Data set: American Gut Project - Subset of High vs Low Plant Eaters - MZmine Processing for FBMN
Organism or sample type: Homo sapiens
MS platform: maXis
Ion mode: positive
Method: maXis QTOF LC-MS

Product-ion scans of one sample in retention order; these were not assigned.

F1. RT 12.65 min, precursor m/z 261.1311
**ABUNDANT (above 20% of base peak)** 261.128
**LESS ABUNDANT (5-20%)** 110.073 / 114.964 / 206.869 / 233.897 / 249.909 / 259.120
**LOW ABUNDANCE (below 5%)** 242.847

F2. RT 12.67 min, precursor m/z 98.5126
**ABUNDANT (above 20% of base peak)** 87.004 / 96.010
**LESS ABUNDANT (5-20%)** 90.948

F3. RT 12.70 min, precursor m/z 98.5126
**ABUNDANT (above 20% of base peak)** 87.007 / 90.949 / 96.010
**LESS ABUNDANT (5-20%)** 86.005 / 91.934

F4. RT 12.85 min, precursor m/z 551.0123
**ABUNDANT (above 20% of base peak)** 90.950 / 95.015 / 115.962 / 133.972 / 245.937 / 246.921 / 321.926 / 471.988 / 480.999 / 497.470 / 527.996 / 528.986 / 536.992 / 538.029

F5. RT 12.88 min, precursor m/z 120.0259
**ABUNDANT (above 20% of base peak)** 95.953 / 96.010 / 102.096 / 106.013 / 108.025 / 114.022
